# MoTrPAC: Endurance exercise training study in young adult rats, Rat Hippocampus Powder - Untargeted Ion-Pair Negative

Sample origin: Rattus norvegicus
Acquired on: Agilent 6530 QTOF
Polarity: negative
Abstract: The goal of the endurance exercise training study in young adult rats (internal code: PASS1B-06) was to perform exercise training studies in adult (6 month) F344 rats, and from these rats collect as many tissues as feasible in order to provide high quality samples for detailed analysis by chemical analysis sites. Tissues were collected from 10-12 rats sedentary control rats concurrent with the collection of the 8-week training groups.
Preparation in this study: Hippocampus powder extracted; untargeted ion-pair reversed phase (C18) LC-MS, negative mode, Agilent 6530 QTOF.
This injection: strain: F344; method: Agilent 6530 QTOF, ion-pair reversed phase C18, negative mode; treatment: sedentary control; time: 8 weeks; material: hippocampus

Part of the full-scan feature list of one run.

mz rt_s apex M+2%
696.274 143 2.6e3 -
720.267 143 2.6e3 -
442.262 143 2.5e3 -
671.323 143 2.3e3 -
564.180 143 2.1e3 -
524.264 143 2.1e3 -
110.025 143 2.0e3 -
583.300 143 2.0e3 -
623.133 143 2.0e3 -
784.294 143 1.8e3 -
565.185 143 1.8e3 -
570.144 143 1.7e3 -
683.273 143 1.7e3 -
665.158 143 1.6e3 -
778.276 143 1.6e3 -
662.189 143 1.6e3 -
747.307 143 1.5e3 -
423.082 143 1.5e3 -
454.215 143 1.5e3 -
492.094 143 1.5e3 -
701.092 143 1.4e3 -
718.256 143 1.4e3 -
599.144 143 1.4e3 -
379.173 143 1.4e3 -
607.289 143 1.4e3 -
590.062 143 1.3e3 -
867.319 143 1.2e3 -
436.096 143 1.2e3 -
776.208 143 1.2e3 -
625.131 143 1.2e3 -
523.058 143 1.1e3 -
736.375 143 1.1e3 -
465.146 143 1.1e3 -
637.238 143 1.0e3 -
458.249 143 1.0e3 -
659.134 143 1.0e3 -
614.197 143 1.0e3 -
513.083 143 1.0e3 -
441.154 144 3.7e3 -
594.230 144 3.4e3 -
714.245 144 2.9e3 -
647.184 144 2.1e3 -
541.129 144 2.1e3 -
676.232 144 1.8e3 -
796.251 144 1.8e3 -
716.240 144 1.7e3 -
618.222 144 1.3e3 -
682.253 144 1.3e3 -
200.056 144 1.2e3 -
707.116 144 1.1e3 -
566.186 144 1.1e3 -
569.183 144 1.1e3 -
640.168 144 1.1e3 -
827.217 144 1.1e3 -
836.352 144 9.9e2 -
625.202 145 4.1e3 -
365.169 145 3.2e3 -
631.220 145 2.9e3 -
523.157 145 2.9e3 -
494.108 145 2.1e3 -
649.194 145 1.6e3 -
546.042 145 1.6e3 -
815.263 145 1.6e3 -
809.248 145 1.5e3 -
432.074 145 1.4e3 -
708.311 145 1.3e3 -
656.174 145 1.3e3 -
653.200 145 1.2e3 -
696.124 145 1.2e3 -
831.227 145 1.2e3 -
114.934 145 1.1e3 -
588.209 145 9.8e2 -
244.065 146 4.5e3 -
430.077 146 3.3e3 -
588.068 146 1.9e3 -
535.108 146 1.4e3 -
683.123 146 1.3e3 -
376.099 146 1.3e3 -
674.138 146 1.3e3 -
583.150 146 1.2e3 -
377.122 146 1.2e3 -
512.080 147 2.8e3 -
325.066 147 2.8e3 -
401.051 147 2.4e3 -
543.199 147 1.7e3 -
500.125 147 1.6e3 -
560.147 147 1.5e3 -
545.046 147 1.5e3 -
514.078 147 1.4e3 -
612.046 147 1.3e3 -
347.048 147 1.2e3 -
382.980 147 1.2e3 -
878.253 147 1.2e3 -
574.091 147 1.1e3 -
554.128 148 3.7e3 -
472.125 148 3.3e3 -
576.112 148 3.3e3 -
441.006 148 3.2e3 -
509.114 148 3.2e3 -
543.051 148 2.7e3 -
